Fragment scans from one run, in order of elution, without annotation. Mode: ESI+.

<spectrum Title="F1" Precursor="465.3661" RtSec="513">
<mzs>158.961 207.104 223.039 226.948 369.209 369.236 395.269 397.111 397.226 399.295 401.278 414.993 443.265 462.348 463.278 463.372 463.397 465.370</mzs>
<intensities>0.284 0.245 0.149 0.236 0.154 0.101 0.125 0.221 0.163 0.250 0.159 0.197 0.159 0.149 0.274 0.106 0.178 1.000</intensities>
</spectrum>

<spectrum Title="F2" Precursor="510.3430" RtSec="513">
<mzs>210.111 217.125 226.946 231.197 235.132 241.041 248.116 254.251 281.137 297.222 368.280 389.862 392.232 499.862 505.328 507.998 508.595 510.345</mzs>
<intensities>0.245 0.223 0.326 0.185 0.234 0.212 0.190 0.326 0.179 0.217 0.179 0.250 0.185 0.234 0.185 0.223 0.201 1.000</intensities>
</spectrum>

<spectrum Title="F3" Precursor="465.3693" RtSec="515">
<mzs>96.121 111.116 131.078 227.949 240.939 244.079 249.139 260.943 269.242 287.186 289.234 329.102 362.430 381.984 388.845 397.230 460.104 465.371</mzs>
<intensities>0.201 0.262 0.329 0.329 0.188 0.295 0.269 0.262 0.248 0.235 0.174 0.215 0.235 0.161 0.228 0.255 0.221 1.000</intensities>
</spectrum>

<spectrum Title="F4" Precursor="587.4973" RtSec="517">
<mzs>165.013 250.177 259.201 289.126 303.255 305.244 305.313 306.244 307.239 335.356 517.250 527.860 530.946 531.974 553.015 553.378 553.885 568.540</mzs>
<intensities>0.083 0.079 0.092 0.083 0.079 1.000 0.073 0.332 0.157 0.084 0.134 0.075 0.086 0.073 0.073 0.157 0.092 0.088</intensities>
</spectrum>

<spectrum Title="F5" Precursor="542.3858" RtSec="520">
<mzs>173.152 197.254 214.153 231.164 231.200 243.180 259.024 272.203 289.241 290.237 311.222 371.247 429.297 473.823 488.322 503.326 517.309 522.505</mzs>
<intensities>0.494 0.539 1.000 0.472 0.461 0.736 0.439 0.406 0.461 0.539 0.417 0.450 0.417 0.417 0.450 0.604 0.417 0.461</intensities>
</spectrum>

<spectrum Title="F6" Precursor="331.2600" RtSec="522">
<mzs>100.962 120.114 214.992 236.114 237.262 258.135 329.236 331.260</mzs>
<intensities>0.161 0.542 0.280 0.373 0.415 0.331 0.280 1.000</intensities>
</spectrum>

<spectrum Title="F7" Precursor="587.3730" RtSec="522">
<mzs>158.962 215.132 269.177 281.298 282.290 312.210 465.370 487.323 543.388 553.381 553.577 553.882 554.055 554.385 554.622 554.887 555.390 585.478</mzs>
<intensities>0.094 0.127 0.085 0.096 0.100 0.116 0.133 0.135 0.085 1.000 0.091 0.592 0.089 0.511 0.085 0.125 0.098 0.087</intensities>
</spectrum>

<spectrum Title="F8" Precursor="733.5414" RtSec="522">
<mzs>158.967 226.945 228.133 322.202 357.190 362.928 403.339 498.894 553.872 634.880 663.503 714.435 715.686 730.489 730.839 731.615 731.818 733.538</mzs>
<intensities>0.239 0.230 0.184 0.156 0.144 0.341 0.178 0.153 0.144 0.132 0.132 0.160 0.135 0.242 0.181 0.147 0.156 1.000</intensities>
</spectrum>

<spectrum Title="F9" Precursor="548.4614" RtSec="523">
<mzs>173.160 211.126 214.147 219.209 249.190 272.196 279.971 289.239 330.740 417.357 465.229 541.251 542.383 542.889 545.378 545.984 546.384 548.468</mzs>
<intensities>0.196 0.191 0.191 0.191 0.227 0.209 0.218 0.373 0.218 0.209 0.240 0.200 0.449 0.236 0.231 0.200 0.302 1.000</intensities>
</spectrum>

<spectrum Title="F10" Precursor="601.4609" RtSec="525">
<mzs>132.990 158.966 160.935 205.084 260.175 266.174 295.157 362.930 389.132 415.314 430.910 498.390 498.906 577.362 585.140 598.538 599.439 601.463</mzs>
<intensities>0.059 0.063 0.060 0.059 0.076 0.069 0.055 0.107 0.062 0.073 0.065 0.055 0.094 0.066 0.052 0.056 0.098 1.000</intensities>
</spectrum>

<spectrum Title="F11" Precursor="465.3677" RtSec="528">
<mzs>196.143 226.946 270.803 291.758 329.239 395.301 420.086 427.325 430.920 447.222 457.857 463.254 463.295 463.346 465.371</mzs>
<intensities>0.095 0.119 0.072 0.072 0.072 0.104 0.072 0.097 0.106 0.043 0.063 0.101 0.070 0.194 1.000</intensities>
</spectrum>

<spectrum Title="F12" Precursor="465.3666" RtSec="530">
<mzs>130.880 197.131 199.031 226.947 339.377 362.928 406.383 425.340 426.330 430.012 430.932 447.386 447.420 449.911 462.404 463.325 463.359 465.368</mzs>
<intensities>0.097 0.125 0.109 0.155 0.109 0.210 0.152 0.103 0.106 0.125 0.073 0.082 0.115 0.128 0.109 0.097 0.079 1.000</intensities>
</spectrum>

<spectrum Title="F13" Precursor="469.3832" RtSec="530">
<mzs>162.934 226.965 234.810 250.845 258.263 336.093 383.169 392.773 441.182 443.300 447.180 460.976 463.244 466.378 467.304 467.359 467.813 469.388</mzs>
<intensities>0.032 0.046 0.051 0.032 0.039 0.055 0.049 0.039 0.050 0.050 0.055 0.038 0.038 0.057 0.056 0.057 0.036 1.000</intensities>
</spectrum>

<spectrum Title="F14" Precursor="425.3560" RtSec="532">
<mzs>141.001 149.129 200.998 277.177 287.211 312.323 343.740 356.157 360.303 374.114 396.248 418.676 421.772 422.390 423.188 423.331 425.360</mzs>
<intensities>0.062 0.106 0.064 0.024 0.082 0.111 0.084 0.055 0.064 0.051 0.071 0.029 0.024 0.055 0.067 0.047 1.000</intensities>
</spectrum>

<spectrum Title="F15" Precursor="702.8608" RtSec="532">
<mzs>158.964 194.130 222.888 226.956 362.928 430.909 477.079 498.900 566.888 566.902 577.339 620.384 637.526 668.418 681.397 687.202 688.554 699.515</mzs>
<intensities>0.308 0.221 0.254 0.346 0.363 1.000 0.208 0.404 0.183 0.317 0.188 0.196 0.204 0.217 0.204 0.271 0.262 0.304</intensities>
</spectrum>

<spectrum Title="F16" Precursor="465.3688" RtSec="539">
<mzs>95.080 207.219 223.042 226.201 226.947 239.249 260.208 268.961 331.369 357.284 419.307 458.044 458.087 459.801 463.144 463.352 463.390 465.369</mzs>
<intensities>0.043 0.055 0.035 0.065 0.055 0.068 0.048 0.093 0.086 0.051 0.051 0.050 0.068 0.041 0.048 0.202 0.058 1.000</intensities>
</spectrum>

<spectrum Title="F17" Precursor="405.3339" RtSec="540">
<mzs>87.016 270.977 271.173 308.028 403.222 403.319 403.367 405.338</mzs>
<intensities>0.451 0.292 0.389 0.389 0.283 0.478 0.265 1.000</intensities>
</spectrum>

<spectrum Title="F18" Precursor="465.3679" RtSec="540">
<mzs>223.006 226.953 331.188 339.138 362.936 367.979 369.821 391.692 402.947 423.731 425.696 430.910 447.814 458.167 461.860 463.195 463.234 465.372</mzs>
<intensities>0.021 0.044 0.021 0.021 0.019 0.027 0.020 0.023 0.025 0.023 0.029 0.029 0.023 0.020 0.020 0.026 0.020 1.000</intensities>
</spectrum>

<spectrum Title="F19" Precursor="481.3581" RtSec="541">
<mzs>226.949 244.738 345.195 348.980 365.277 366.297 379.231 379.277 380.344 383.288 391.912 397.686 423.305 424.313 441.289 442.289 481.365</mzs>
<intensities>0.145 0.151 0.140 0.188 0.231 0.215 0.210 0.188 0.081 0.188 0.156 0.113 0.134 0.339 0.312 0.108 1.000</intensities>
</spectrum>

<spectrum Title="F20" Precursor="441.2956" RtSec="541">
<mzs>205.150 231.136 371.177 373.213 374.070 438.501 439.163 439.481 441.299</mzs>
<intensities>0.280 0.213 0.280 0.200 0.293 0.300 0.187 0.193 1.000</intensities>
</spectrum>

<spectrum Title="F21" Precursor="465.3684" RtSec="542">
<mzs>95.014 120.120 158.963 226.950 230.906 287.814 314.870 324.726 327.288 401.290 402.140 408.809 423.089 463.144 463.355 463.388 463.778 465.371</mzs>
<intensities>0.021 0.020 0.023 0.060 0.022 0.023 0.020 0.030 0.021 0.020 0.018 0.021 0.024 0.021 0.041 0.021 0.021 1.000</intensities>
</spectrum>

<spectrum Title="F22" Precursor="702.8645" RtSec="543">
<mzs>90.976 158.965 159.962 162.050 226.945 232.910 362.924 367.360 396.294 430.914 487.388 498.901 566.890 567.881 605.251 634.888 636.166 699.978</mzs>
<intensities>0.120 0.738 0.111 0.135 0.497 0.123 0.349 0.111 0.111 1.000 0.114 0.268 0.295 0.133 0.130 0.214 0.114 0.135</intensities>
</spectrum>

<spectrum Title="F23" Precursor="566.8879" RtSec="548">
<mzs>90.976 132.981 158.964 226.950 227.947 236.205 238.757 294.934 296.321 310.275 320.034 362.199 362.925 363.930 430.908 498.915 564.877 566.889</mzs>
<intensities>0.198 0.182 0.300 0.461 0.219 0.158 0.174 0.453 0.182 0.211 0.154 0.202 1.000 0.166 0.559 0.162 0.219 0.166</intensities>
</spectrum>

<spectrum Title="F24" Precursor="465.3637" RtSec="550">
<mzs>190.067 281.148 323.161 326.705 330.240 352.881 362.919 395.285 396.188 403.235 426.330 427.349 428.354 461.172 462.395 463.349 463.402 465.370</mzs>
<intensities>0.125 0.165 0.084 0.111 0.148 0.074 0.145 0.215 0.091 0.125 0.098 0.057 0.067 0.084 0.118 0.239 0.128 1.000</intensities>
</spectrum>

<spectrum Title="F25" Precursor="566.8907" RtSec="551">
<mzs>141.129 158.963 226.950 294.937 295.948 311.194 362.928 363.938 364.932 364.969 408.077 430.914 432.922 454.338 522.951 563.494 564.239 564.333</mzs>
<intensities>0.133 0.325 0.726 0.255 0.138 0.119 1.000 0.219 0.130 0.122 0.111 0.471 0.127 0.138 0.119 0.119 0.114 0.176</intensities>
</spectrum>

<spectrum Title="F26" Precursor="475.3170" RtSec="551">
<mzs>76.035 97.048 121.104 150.003 200.064 200.942 201.978 202.062 215.071 217.072 271.720 324.195 336.936 338.978 472.319 472.395 473.320 475.317</mzs>
<intensities>0.241 0.166 0.190 0.194 0.225 0.146 0.170 0.281 0.194 0.233 0.158 0.253 0.225 0.194 0.158 0.194 1.000 0.802</intensities>
</spectrum>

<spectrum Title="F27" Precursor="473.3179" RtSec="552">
<mzs>112.117 132.993 152.006 187.039 199.051 200.065 202.061 217.078 226.950 245.153 267.119 270.122 270.978 318.977 364.259 405.338 471.326 473.325</mzs>
<intensities>0.079 0.082 0.156 0.086 0.091 0.158 0.096 0.089 0.144 0.079 0.128 0.082 0.170 0.081 0.081 0.121 0.114 1.000</intensities>
</spectrum>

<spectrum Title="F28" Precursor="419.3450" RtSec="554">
<mzs>149.027 216.921 218.950 226.947 327.660 349.164 353.244 395.872 401.068 409.168 413.876 417.121 417.337 417.369 419.348</mzs>
<intensities>0.188 0.179 0.232 0.237 0.183 0.112 0.156 0.058 0.027 0.107 0.045 0.112 0.183 0.170 1.000</intensities>
</spectrum>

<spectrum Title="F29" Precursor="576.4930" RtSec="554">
<mzs>149.905 164.922 217.045 252.882 253.864 257.137 368.872 475.336 503.316 560.495 568.937 573.446 573.483 573.551 574.401 574.469 574.701 576.494</mzs>
<intensities>0.056 0.071 0.064 0.058 0.064 0.078 0.071 0.056 0.076 0.066 0.066 0.201 0.091 0.063 0.069 0.090 0.061 1.000</intensities>
</spectrum>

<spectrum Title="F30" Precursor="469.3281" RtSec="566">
<mzs>156.107 226.953 268.975 281.288 349.056 385.174 401.304 429.092 431.334 434.249 437.041 459.815 464.848 464.942 466.400 467.301 469.328</mzs>
<intensities>0.082 0.145 0.086 0.152 0.160 0.109 0.133 0.102 0.141 0.113 0.160 0.047 0.074 0.066 0.211 0.164 1.000</intensities>
</spectrum>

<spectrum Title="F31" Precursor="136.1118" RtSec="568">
<mzs>78.474 121.087 136.112</mzs>
<intensities>0.220 0.248 1.000</intensities>
</spectrum>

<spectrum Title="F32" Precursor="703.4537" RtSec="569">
<mzs>158.961 162.995 226.954 362.922 362.987 405.464 430.915 431.109 435.165 498.908 566.884 645.396 660.455 669.466 669.972 670.214 670.459 686.277</mzs>
<intensities>0.488 0.200 0.419 0.744 0.233 0.260 1.000 0.223 0.316 0.367 0.377 0.242 0.205 0.637 0.344 0.205 0.205 0.233</intensities>
</spectrum>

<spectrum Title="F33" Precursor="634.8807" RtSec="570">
<mzs>136.116 158.961 160.970 196.134 226.949 227.959 362.924 363.929 426.493 429.337 430.910 431.921 498.899 565.330 631.360 632.443 632.621 633.072</mzs>
<intensities>0.158 0.208 0.154 0.161 0.444 0.172 0.599 0.323 0.186 0.168 1.000 0.211 0.344 0.161 0.168 0.240 0.208 0.151</intensities>
</spectrum>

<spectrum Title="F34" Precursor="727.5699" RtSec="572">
<mzs>226.952 253.895 348.961 362.857 366.906 617.030 662.184 685.439 686.443 687.452 687.517 707.465 712.875 723.693 725.021 725.581 725.798 727.562</mzs>
<intensities>0.173 0.136 0.162 0.133 0.142 0.145 0.176 1.000 0.532 0.286 0.133 0.185 0.185 0.156 0.153 0.214 0.165 0.503</intensities>
</spectrum>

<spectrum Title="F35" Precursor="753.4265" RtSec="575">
<mzs>94.066 226.950 412.326 669.451 685.426 688.471 693.345 694.363 695.324 709.362 710.405 711.103 711.386 712.370 714.966 749.519 750.620 751.641</mzs>
<intensities>0.227 0.249 0.243 0.227 1.000 0.282 0.221 0.425 0.254 0.503 0.376 0.227 0.729 0.243 0.221 0.238 0.348 0.332</intensities>
</spectrum>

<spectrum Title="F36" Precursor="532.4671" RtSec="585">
<mzs>226.952 237.217 275.212 303.226 327.223 362.939 375.288 417.145 430.914 445.858 491.139 496.326 498.896 529.366 529.409 530.432 530.510 532.469</mzs>
<intensities>0.592 0.408 0.367 0.392 0.292 0.308 0.350 0.308 0.700 0.283 0.375 0.358 0.483 0.258 0.483 0.592 0.300 1.000</intensities>
</spectrum>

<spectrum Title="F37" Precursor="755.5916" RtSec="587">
<mzs>99.077 230.920 260.167 301.224 362.939 377.196 399.316 535.290 566.890 588.406 620.622 634.854 684.841 691.419 711.449 752.182 753.581 755.597</mzs>
<intensities>0.463 0.295 0.295 0.302 0.490 0.302 0.262 0.302 0.275 0.269 0.335 0.275 0.362 0.302 0.362 0.342 0.691 1.000</intensities>
</spectrum>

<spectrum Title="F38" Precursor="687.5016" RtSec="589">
<mzs>90.974 173.160 220.998 226.952 272.199 301.223 388.272 595.978 617.351 641.357 649.487 651.035 668.092 684.478 684.827 685.430 685.646 687.491</mzs>
<intensities>0.264 0.305 0.264 0.259 0.305 0.264 0.259 0.253 0.293 0.299 0.259 0.259 0.264 0.397 0.247 1.000 0.287 0.287</intensities>
</spectrum>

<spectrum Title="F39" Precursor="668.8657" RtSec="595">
<mzs>134.948 158.963 224.244 226.951 267.123 362.929 385.223 430.916 485.908 498.904 565.386 566.892 567.902 572.150 603.492 634.892 647.424 648.437</mzs>
<intensities>0.271 0.377 0.318 1.000 0.404 0.517 0.265 0.477 0.265 0.384 0.278 0.755 0.292 0.318 0.265 0.411 0.364 0.292</intensities>
</spectrum>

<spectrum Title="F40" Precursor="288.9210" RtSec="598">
<mzs>98.983 139.074 139.965 144.164 151.856 154.094 158.963 165.996 220.933 221.146 221.937 231.896 232.905 235.960 267.052 272.892 287.072 287.200</mzs>
<intensities>0.239 0.162 0.203 0.140 0.149 0.167 0.167 0.153 1.000 0.140 0.167 0.153 0.221 0.266 0.225 0.171 0.135 0.162</intensities>
</spectrum>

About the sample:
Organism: Homo sapiens
Instrument: maXis
Preparation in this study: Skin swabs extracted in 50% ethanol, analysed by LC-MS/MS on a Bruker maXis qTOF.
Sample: material: facial skin swab; time: day 7
Study: 3D molecular analysis of skin surface Time Course -man-Face. MS/MS Data
